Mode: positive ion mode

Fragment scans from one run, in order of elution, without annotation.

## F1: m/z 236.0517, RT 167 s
++++ over 60% | 84.0445 176.9810 222.0739
+++ 25 to 60% | 110.0600 153.9553 175.0244 193.0243
++ 5 to 25% | 84.0568 90.9490 100.1122 100.9534 106.9920 107.9521 109.0252 110.0703 111.0469 120.9587 125.0057 130.9803 134.0004 135.9585 144.9579 148.0168 176.9983 177.0553 219.0259 219.0397 228.9757

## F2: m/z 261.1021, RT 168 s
++++ over 60% | 176.9871
+++ 25 to 60% | 84.0489 130.0516 136.9534 144.9579 148.9890 152.0365 153.9577 158.9745 159.9707 166.9963 176.9718 202.0142
++ 5 to 25% | 72.9382 86.1014 100.9687 104.1108 130.0708 143.9955 147.0740 150.9749 152.0009 161.0124 161.9753 178.9988 180.9858 185.1905 185.9851

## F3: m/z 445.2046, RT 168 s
++++ over 60% | 162.0550
+++ 25 to 60% | 84.0433
++ 5 to 25% | 135.0390 143.0858 146.0590 146.0751 164.0693 165.0729 168.0415 177.0614 190.9848 219.0826 226.0893 238.0823 238.1225 239.0919 239.1156 255.1100 275.9361 302.0042 302.8587 322.0717 373.9535 380.2556 383.1790 384.7945 406.0155 406.2284

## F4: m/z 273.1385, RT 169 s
++++ over 60% | 176.9851 194.9971
+++ 25 to 60% | 121.0260 167.0745 168.0684 177.0176 188.9267 191.0250 203.0025 213.0932 214.0740 214.0820 221.0196 245.9600
++ 5 to 25% | 98.9729 99.0079 110.0586 114.9883 134.9608 153.0577 155.0851 169.0610 175.0182 179.9165 185.0843 203.9415 244.0408 259.8695

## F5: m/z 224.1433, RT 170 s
++++ over 60% | 165.0542
+++ 25 to 60% | 91.0563 93.0702
++ 5 to 25% | 94.0748 102.0484 103.0552 103.0669 107.0490 121.0631 121.0715 121.0759 127.0404 134.0606 135.0459 143.0309 143.0547 147.0777 154.9956 162.0566 166.0587 169.0630 177.0769 179.0346 188.9193 191.0398 199.0696 209.1134 215.0814

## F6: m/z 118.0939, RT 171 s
++++ over 60% | 75.9241 114.0448
++ 5 to 25% | 70.5499 74.1275 98.3585

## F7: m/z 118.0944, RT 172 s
++++ over 60% | 102.0546 114.0628
+++ 25 to 60% | 76.0149

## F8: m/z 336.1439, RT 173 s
++++ over 60% | 162.0561 190.0496
+++ 25 to 60% | 116.0513 145.0527 146.0611 146.0706 191.0574 207.0784 273.0929
++ 5 to 25% | 84.0450 114.0905 130.0501 136.0656 144.0460 146.0741 152.0386 159.1086 161.0721 191.0673 191.9931 201.1024 207.0683 222.8920 223.8941 226.0732 249.0306 251.9622 272.1072

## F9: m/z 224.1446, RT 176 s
++++ over 60% | 91.0527 93.0683 165.0551
+++ 25 to 60% | 119.0486 121.0665 166.0542
++ 5 to 25% | 78.0476 79.0543 80.0538 89.0365 92.9010 93.0826 94.0701 99.0444 108.0921 111.1179 115.0491 121.0513 123.0418 128.0397 131.0469 149.0204 153.0066 159.0545 167.0725 176.0221 179.1063 181.0537

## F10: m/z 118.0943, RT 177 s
++++ over 60% | 118.0920
++ 5 to 25% | 102.1381 105.0423 106.1434

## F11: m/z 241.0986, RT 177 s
++++ over 60% | 159.9653 159.9729
+++ 25 to 60% | 84.0793 85.0831 92.9497 95.0588 105.0344 110.0843 113.9859 114.9604 130.0674 130.9873 135.0746 137.9866 150.1025 151.0850 155.0051 156.0054 163.9765 164.0628 169.1088 170.0876 177.0126 178.9855 196.0980 213.1550 222.0746 238.8979

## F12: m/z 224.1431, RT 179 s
++++ over 60% | 91.0556 121.0625
+++ 25 to 60% | 89.0321 92.0640 93.0706 93.0845 165.0561
++ 5 to 25% | 77.0366 78.0449 91.0716 92.0545 94.0762 103.0560 116.9683 119.0486 121.0766 121.0951 122.0504 131.0591 136.0478 142.9797 143.0346 148.9644 160.9560 163.0369 165.0761 166.0649 166.0807

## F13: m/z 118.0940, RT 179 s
++++ over 60% | 73.5553 74.3544 75.2095 78.3712 83.5551 88.1590 95.1065 111.7934

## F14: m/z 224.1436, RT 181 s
++++ over 60% | 165.0523
+++ 25 to 60% | 91.0555 93.0692 121.0659
++ 5 to 25% | 79.0550 89.0451 94.0748 103.0533 104.0468 118.9451 120.8678 133.0876 135.0533 151.0719 152.9971 155.0204 159.0507 163.0350 165.9959 166.0629 166.1142 166.9578 167.0765 181.0455 209.0758
+ up to 5% | 124.9989 153.0464 153.1581

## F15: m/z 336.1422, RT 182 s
++++ over 60% | 146.0600 190.0508
+++ 25 to 60% | 84.0448 84.0526 91.0564 107.0538 118.0403 118.0628 130.0526 130.0639 144.0782 154.2019 161.0706 162.0562 162.9939 163.0604 171.0593 173.9929 207.0784 226.8979 231.8943 236.8839 266.0605 270.8688 271.0225 273.0879 293.1868
++ 5 to 25% | 225.8776

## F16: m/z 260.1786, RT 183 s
++++ over 60% | 114.0912 131.1175 197.1283
+++ 25 to 60% | 84.0442 138.0927 155.1190 159.9692 176.9846
++ 5 to 25% | 84.0535 115.0962 130.0494 135.9425 136.9537 151.9630 153.9539 170.1379 176.9712 177.9812 184.0999 194.9947 198.1303 216.1100 242.1471 243.1372 243.1525
+ up to 5% | 158.9812 243.1264 244.1498

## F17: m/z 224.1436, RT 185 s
++++ over 60% | 165.0549
+++ 25 to 60% | 91.0546 93.0700 121.0631
++ 5 to 25% | 78.0422 79.0516 84.0428 88.9340 91.0716 95.0479 102.0480 103.0545 104.9042 118.0419 121.0732 122.0690 142.9998 148.0820 149.1606 153.9510 163.0428 166.0604 167.1022 174.9826 175.1194 178.0793 179.1043 205.1215

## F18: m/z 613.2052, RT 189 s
++++ over 60% | 231.0442
+++ 25 to 60% | 177.0327 235.0223 355.0755 484.1153
++ 5 to 25% | 130.0495 131.0460 179.0442 185.0376 199.0699 211.0211 231.0699 232.0470 257.0798 265.0265 355.0936 356.0768 409.0929 485.1253 486.1183 538.1306 595.1415
+ up to 5% | 99.0547 199.0820 209.0171 247.0171 484.1591 596.1254

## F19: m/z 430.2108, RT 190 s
++++ over 60% | 250.1178
+++ 25 to 60% | 121.0764 232.1057
++ 5 to 25% | 84.0430 104.0488 136.0627 137.0707 187.0918 233.1112 250.1434 250.1546 251.1206 266.1156 267.1118
+ up to 5% | 233.0898

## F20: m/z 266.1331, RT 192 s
++++ over 60% | 137.0713 175.0872
+++ 25 to 60% | 84.0448 92.0503 120.0453 130.0509 203.0827
++ 5 to 25% | 93.0559 102.0546 109.0729 121.0526 121.0649 129.0648 130.0645 131.0611 138.0735 147.0927 176.0864 204.0841 248.1032 249.0874 249.1026
+ up to 5% | 132.0689 137.1009 148.0666 186.0556

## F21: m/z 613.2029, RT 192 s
++++ over 60% | 231.0437
+++ 25 to 60% | 177.0333 235.0200 355.0728 484.1169
++ 5 to 25% | 130.0506 131.0465 155.0831 162.0215 179.0482 181.0605 185.0359 199.0713 231.0721 232.0450 233.0403 265.0297 288.0657 409.0859 485.1164 538.1309 595.1541 595.1588
+ up to 5% | 177.0543 209.0042 235.0484 243.0435 357.0697

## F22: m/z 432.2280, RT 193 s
++++ over 60% | 250.1185
+++ 25 to 60% | 121.0757 232.1079
++ 5 to 25% | 84.0445 104.0510 122.0789 137.0721 186.1037 187.0874 233.0911 233.1087 250.1551 251.1218 266.1106 430.1795

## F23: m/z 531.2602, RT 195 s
++++ over 60% | 266.1136
++ 5 to 25% | 130.0504 137.0724 175.0878 203.0807 248.1033 266.1502 267.1169
+ up to 5% | 249.0858

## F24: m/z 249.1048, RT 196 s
++++ over 60% | 175.0870
+++ 25 to 60% | 92.0495 121.0752 129.0665 145.0719 202.0997
++ 5 to 25% | 103.0514 104.0499 116.0859 126.9697 129.0515 129.0881 130.0517 131.0586 141.9656 156.0685 159.0573 165.0643 166.9439 168.9436 175.1103 175.9754 176.1176 185.0760 202.1528 203.1007 224.9789 233.0679

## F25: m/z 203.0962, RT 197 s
++++ over 60% | 147.0884 157.0721 184.0940
+++ 25 to 60% | 92.0513 118.0702 118.9399 119.0603 120.0563 131.0469 132.0723 132.9887 136.9536 144.1021 151.0719 159.9756 169.0869 173.9828 185.1010
++ 5 to 25% | 91.0527 114.0562 128.9594 131.9756 134.0624 154.0840 155.9633 168.9755 181.0270 197.0660

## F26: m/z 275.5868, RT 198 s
++++ over 60% | 176.9852
+++ 25 to 60% | 194.9967
++ 5 to 25% | 90.9466 130.9819 133.9986 135.9514 136.9546 148.1528 148.9898 151.9592 152.9669 153.9571 158.9754 163.9814 175.0040 175.9855 177.0309 177.9813 195.0170 200.0080 203.0036 204.0115 212.1349 212.1528 221.0060 230.1374 236.0359 256.0757

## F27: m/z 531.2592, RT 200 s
++++ over 60% | 266.1140
++ 5 to 25% | 130.0504 137.0711 175.0870 203.0810 248.1034 249.0890 267.1182
+ up to 5% | 92.0504

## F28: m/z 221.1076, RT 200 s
++++ over 60% | 131.0616 136.9535 175.0861 176.0919
+++ 25 to 60% | 118.9467 130.0667 132.0424 132.9879 148.9364 148.9924 153.9559 154.9628 156.0692 157.0755 161.0959 165.0525 175.1044
++ 5 to 25% | 89.0423 92.0516 108.0444 108.9565 118.0403 125.0126 136.9904 138.0514 155.9691 176.9698 193.0169

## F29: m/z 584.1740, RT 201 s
++++ over 60% | 130.0513 256.0370 266.1128 293.0440 420.0972 567.1293
+++ 25 to 60% | 157.0089 181.9881 192.0653 210.9584 235.0150 239.0148 248.1521 255.0492 257.0124 265.0291 282.0395 294.0750 336.0495 338.0394 338.0638 402.1015 440.0849 449.0717 449.0896 450.0834 456.0969 487.5081

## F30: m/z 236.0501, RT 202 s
++++ over 60% | 125.0034 162.9666 193.0286
+++ 25 to 60% | 130.0063 135.9710 136.9522 158.9769 175.0228 176.9841 177.0340 180.9796
++ 5 to 25% | 84.0442 86.0616 106.9952 123.0435 130.9996 133.9756 135.9443 136.9886 147.0276 148.9943 152.9990 176.1277 176.9727 177.9875 188.9257 195.0277 196.0380

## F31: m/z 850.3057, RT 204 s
++++ over 60% | 266.1115 266.1297 338.0462 585.1464 586.1459
+++ 25 to 60% | 137.0721 171.9896 175.1033 185.0698 238.0186 269.9953 271.0502 330.8089 350.1275 372.8738 409.9828 485.7994 491.1790 508.6030 561.0861 585.1241 587.1364 618.3896 646.9506 675.2569 702.0586 728.0099 741.9668

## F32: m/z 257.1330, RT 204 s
++++ over 60% | 176.9823
+++ 25 to 60% | 130.0483 159.9708 222.0751
++ 5 to 25% | 84.0428 84.9575 90.9461 92.0546 98.0506 116.9700 118.9702 123.1165 148.9923 149.0709 160.9833 164.0118 166.0827 176.0704 177.9813 181.0064 183.0925 195.0833 203.0004 214.9356 215.0366 217.0211 234.9676 255.1971

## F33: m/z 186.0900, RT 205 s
++++ over 60% | 112.0807 140.0697
+++ 25 to 60% | 87.0415 102.9594 135.0515 148.9588
++ 5 to 25% | 84.0541 100.0832 108.9597 112.0899 118.9702 121.0766 122.9162 131.9721 132.9711 133.9650 135.0836 141.0733 142.8772 143.1115 155.9844 159.9710 163.9746 167.0587 173.8597

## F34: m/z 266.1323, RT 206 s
++++ over 60% | 137.0722 175.0885
+++ 25 to 60% | 84.0445 92.0494 120.0442 130.0502 147.0919 203.0825
++ 5 to 25% | 84.0552 93.0532 109.0760 121.0509 130.0661 131.0615 138.0733 175.1127 176.0903 202.1006 204.0838 221.0969 248.1048 249.1065
+ up to 5% | 129.0673 133.0723 145.0777 186.0505 249.0878

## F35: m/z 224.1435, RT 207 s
++++ over 60% | 93.0702 165.0559
+++ 25 to 60% | 91.0534 121.0652
++ 5 to 25% | 85.0266 89.0379 92.0590 95.0170 103.0545 118.0420 119.0520 119.0637 135.0480 142.0623 142.9467 143.1189 153.9682 163.0408 165.0250 165.0722 165.0835 173.0110 173.0412 179.1145 179.1268 184.9761 196.9758 222.1225

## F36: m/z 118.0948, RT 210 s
++++ over 60% | 88.9340
+++ 25 to 60% | 116.1717
++ 5 to 25% | 74.0274 74.2053

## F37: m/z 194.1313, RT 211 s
++++ over 60% | 135.0443
+++ 25 to 60% | 107.0514
++ 5 to 25% | 81.0692 95.0469 105.0658 106.9904 109.0524 119.0871 122.0911 125.0006 129.0185 133.0717 135.0035 136.0478 137.1714 138.0622 138.0730 139.0171 168.9596 175.0587
+ up to 5% | 134.9573

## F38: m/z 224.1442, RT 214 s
++++ over 60% | 165.0545
+++ 25 to 60% | 91.0563 93.0671
++ 5 to 25% | 90.0446 92.0554 94.0748 103.0588 105.0473 109.0668 117.0561 119.0470 119.0670 121.0650 123.0181 129.9976 136.0800 149.0236 155.0147 166.0571 166.0689 168.9377 176.1054 177.0859 181.0558 183.9677 185.9392 199.9952 222.1134

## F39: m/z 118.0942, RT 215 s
++++ over 60% | 83.0773 88.9325
++ 5 to 25% | 85.9466 101.1042 108.9166 115.8914

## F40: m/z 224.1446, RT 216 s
++++ over 60% | 93.0699 165.0540
+++ 25 to 60% | 91.0530 92.0567 119.0500 121.0641
++ 5 to 25% | 79.0530 87.0315 91.0673 95.0469 111.0502 120.0580 122.0708 141.0133 145.0999 149.0205 163.9393 164.0432 165.1006 166.0610 171.0293 172.9808 182.1120 222.1134 222.1545 224.1440
+ up to 5% | 150.0951 165.1922

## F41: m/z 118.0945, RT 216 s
++++ over 60% | 72.9356
++ 5 to 25% | 76.6502 77.1361 103.0048 103.2877 113.3429

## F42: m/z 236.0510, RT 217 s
++++ over 60% | 125.0025 176.9841
+++ 25 to 60% | 175.0194 179.0043 193.0294
++ 5 to 25% | 84.0442 88.9513 104.9482 106.9889 107.9522 118.9435 119.0136 131.9756 135.9675 139.0695 145.9697 153.0009 162.9627 167.9741 174.9757 176.9189 177.0024 181.0023 193.9901 206.9960 217.0121 224.9285 234.0909

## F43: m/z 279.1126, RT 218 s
++++ over 60% | 176.9834
+++ 25 to 60% | 149.0230 153.9565 179.0011 194.9941
++ 5 to 25% | 118.9368 118.9470 135.9451 136.9520 148.9882 154.9654 165.9887 167.0021 173.0523 177.0049 177.9943 180.9792 197.0117 201.0729 203.0005 204.0047 205.0412 219.0573 236.0318 238.0525 248.9099
+ up to 5% | 195.9995 200.0004

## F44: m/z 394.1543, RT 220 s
++++ over 60% | 113.0351 120.0462 121.0244 130.0612 132.0829 177.0656 187.1121 203.0811 204.0581 219.0736 232.1253 240.0825 247.0681 250.0487
+++ 25 to 60% | 118.0669 125.1307 129.0342 147.0796 149.0784 151.0531 158.9716 159.0777 206.0215 297.0579 315.9174 333.1714 345.9352 374.9282

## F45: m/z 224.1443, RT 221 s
++++ over 60% | 165.0555
+++ 25 to 60% | 91.0572 93.0698 121.0661
++ 5 to 25% | 78.9958 79.0598 81.0389 88.9542 90.0490 91.0679 92.0634 95.0498 104.0593 115.0541 118.9451 119.0494 120.0597 129.1003 140.0334 165.0800 166.0551 177.9875 178.0630 178.1264 198.1118 205.0558 211.1172 224.1440

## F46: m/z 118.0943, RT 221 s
++++ over 60% | 114.0422
+++ 25 to 60% | 89.9430 90.9023
++ 5 to 25% | 105.1349

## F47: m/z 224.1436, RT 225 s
++++ over 60% | 91.0539 93.0706 165.0544
+++ 25 to 60% | 121.0644
++ 5 to 25% | 77.0380 79.0544 103.0483 110.0603 119.0487 119.0771 121.0749 122.0691 125.0246 144.9985 149.0205 162.0319 163.0194 163.0800 164.9660 165.0427 179.0818 179.1207 183.0677 184.9615 185.0740 197.9115 214.0052 222.1139

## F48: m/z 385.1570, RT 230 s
++++ over 60% | 136.0609
+++ 25 to 60% | 88.0207 134.0249
++ 5 to 25% | 97.0286 99.0460 123.9912 135.0531 137.0531 137.0639 145.0058 151.0907 250.0730 250.0881 270.0054 275.9490 302.8961 317.0667 329.8935
+ up to 5% | 99.0247 136.0246 136.1621 167.0251 232.0600 239.0897 241.0702 251.0810 300.1264 340.0411

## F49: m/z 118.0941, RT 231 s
++++ over 60% | 89.9415 114.0415 114.9605

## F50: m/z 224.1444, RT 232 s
++++ over 60% | 165.0544
+++ 25 to 60% | 91.0558 93.0700 121.0655
++ 5 to 25% | 79.9498 92.0590 99.0094 103.0561 107.0570 111.0792 113.9663 120.0555 122.0691 126.9231 135.0409 136.0603 143.0346 149.0261 161.9851 163.0428 164.9994 166.0571 178.0978 191.0082 195.1346 201.0661 201.9266 222.1182

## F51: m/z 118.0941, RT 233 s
++++ over 60% | 105.0376
+++ 25 to 60% | 90.9037
